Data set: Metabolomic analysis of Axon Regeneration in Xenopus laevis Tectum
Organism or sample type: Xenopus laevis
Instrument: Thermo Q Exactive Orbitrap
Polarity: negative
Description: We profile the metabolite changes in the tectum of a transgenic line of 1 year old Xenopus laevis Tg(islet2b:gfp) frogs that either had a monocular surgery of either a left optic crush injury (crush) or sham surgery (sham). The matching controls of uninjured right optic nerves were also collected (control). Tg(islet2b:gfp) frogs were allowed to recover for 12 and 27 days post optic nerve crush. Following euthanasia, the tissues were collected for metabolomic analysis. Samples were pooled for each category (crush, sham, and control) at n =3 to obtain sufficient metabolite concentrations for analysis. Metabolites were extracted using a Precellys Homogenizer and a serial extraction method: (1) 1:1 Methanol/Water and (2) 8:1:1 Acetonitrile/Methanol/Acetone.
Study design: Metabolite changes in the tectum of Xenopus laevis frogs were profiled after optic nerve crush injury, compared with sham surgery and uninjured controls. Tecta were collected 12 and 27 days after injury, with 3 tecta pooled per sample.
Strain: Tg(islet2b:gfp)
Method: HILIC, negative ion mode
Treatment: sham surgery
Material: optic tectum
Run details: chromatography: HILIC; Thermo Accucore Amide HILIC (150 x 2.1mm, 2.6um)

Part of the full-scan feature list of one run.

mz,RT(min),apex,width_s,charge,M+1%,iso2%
92.9268,8.81,1.1e4,7,-,-,-
238.9316,8.81,7.7e3,13,-,-,-
218.0933,8.81,7.4e3,12,-,-,-
421.2272,8.81,5.1e3,22,-,-,-
96.9589,8.81,4.5e3,18,-,-,-
107.9927,8.81,4.5e3,14,-,-,-
158.9903,8.81,4.1e3,17,-,-,-
184.8859,8.81,3.2e3,17,-,-,-
194.9882,8.81,2.9e3,14,-,-,-
75.0075,8.81,2.1e3,18,-,-,-
172.0873,8.88,3.9e4,5,-,-,-
208.0644,8.88,2.4e4,5,-,-,-
105.0182,8.88,2.3e4,5,-,-,-
102.9557,8.88,2.2e4,4,-,-,-
158.9778,8.88,1.6e4,5,-,-,-
92.0058,8.88,1.2e4,4,-,-,-
170.9436,8.88,1.1e4,5,-,-,-
190.9280,8.88,1.0e4,4,-,-,-
104.9527,8.88,6.9e3,5,-,-,-
316.9482,8.88,6.5e3,5,-,-,-
226.9659,8.88,6.4e3,5,-,-,-
166.8325,8.88,5.9e3,6,-,-,-
180.8991,8.88,5.7e3,5,-,-,-
172.9935,8.88,4.4e3,5,-,-,-
235.0836,8.88,4.0e3,5,-,-,-
330.9640,8.88,2.7e3,18,-,-,-
216.9370,8.88,2.6e3,18,-,-,-
257.9192,8.88,2.0e3,22,-,-,-
240.9816,8.88,1.5e3,14,-,-,-
87.7315,8.89,1.6e3,28,-,-,-
82.9529,8.91,8.9e3,5,-,-,-
789.5898,8.91,2.2e3,12,-,-,-
87.7314,8.91,1.4e3,15,-,-,-
87.7305,8.93,1.4e3,19,-,-,-
105.0182,9.02,3.0e4,5,-,-,-
172.0873,9.02,3.0e4,4,-,-,-
208.0644,9.02,2.0e4,4,-,-,-
158.9778,9.02,1.6e4,4,1,14,18
132.8669,9.02,1.3e4,3,-,-,-
128.9586,9.02,1.2e4,4,-,-,-
248.9606,9.02,1.2e4,4,-,-,-
190.9279,9.02,8.9e3,4,-,-,-
134.8639,9.02,6.5e3,4,-,-,-
170.9435,9.02,6.4e3,6,-,-,-
316.9482,9.02,6.3e3,4,-,-,-
127.0003,9.02,6.2e3,4,-,-,-
226.9658,9.02,5.6e3,5,-,-,-
148.9489,9.02,4.9e3,4,-,-,-
119.0339,9.02,4.6e3,6,-,-,-
196.9465,9.02,3.5e3,4,-,-,-
421.2272,9.02,3.2e3,3,-,-,-
262.9764,9.02,2.2e3,19,-,-,-
192.9284,9.02,1.8e3,9,-,-,-
82.9707,9.03,2.5e4,10,-,-,-
102.9557,9.03,2.5e4,3,-,-,-
94.9893,9.03,4.1e3,8,-,-,-
87.7341,9.03,1.8e3,10,-,-,-
160.8406,9.08,5.6e3,5,-,-,-
87.7318,9.08,1.3e3,10,-,-,-
172.0873,9.12,4.0e4,6,-,-,-
170.8702,9.12,2.3e4,17,-,-,-
208.0643,9.12,2.1e4,4,-,-,-
128.9585,9.12,1.2e4,6,-,-,-
158.9778,9.15,2.5e4,8,-,-,-
105.0182,9.15,2.0e4,4,-,-,-
102.9557,9.15,1.9e4,6,-,-,-
92.0058,9.15,1.4e4,6,-,-,-
172.0874,9.22,3.7e4,4,-,-,-
180.9725,9.22,3.2e4,4,-,-,-
248.9606,9.22,1.5e4,4,-,-,-
174.9555,9.22,9.9e3,12,-,-,-
316.9483,9.22,6.1e3,4,-,-,-
87.7330,9.26,1.8e3,8,-,-,-
87.7349,9.28,1.4e3,8,-,-,-
208.0644,9.31,4.0e4,7,-,-,-
248.9606,9.31,1.9e4,4,-,-,-
127.0003,9.31,1.2e4,7,-,-,-
105.0182,9.31,1.1e4,4,-,-,-
238.9317,9.31,9.8e3,4,-,-,-
316.9481,9.31,8.1e3,7,-,-,-
82.9706,9.31,5.1e3,9,-,-,-
194.9882,9.31,4.6e3,7,-,-,-
330.9640,9.31,2.8e3,13,-,-,-
180.9725,9.40,1.7e4,7,-,-,-
128.9586,9.40,6.1e3,5,-,-,-
789.6011,9.42,1.6e3,8,-,-,-
190.9280,9.45,9.0e3,7,-,-,-
226.9658,9.45,5.0e3,6,-,-,-
104.9527,9.45,5.0e3,7,-,-,-
134.8639,9.45,3.4e3,9,-,-,-
134.8651,9.45,2.6e3,7,-,-,-
87.7336,9.45,1.9e3,5,-,-,-
87.7310,9.49,1.8e3,5,-,-,-
87.7321,9.49,1.4e3,29,-,-,-
158.9777,9.56,3.1e4,3,-,-,-
190.9279,9.56,1.4e4,3,-,-,-
128.9585,9.56,1.2e4,4,-,-,-
166.8324,9.56,8.3e3,8,-,-,-
235.0836,9.56,6.4e3,6,-,-,-
172.8295,9.56,2.7e3,6,-,-,-
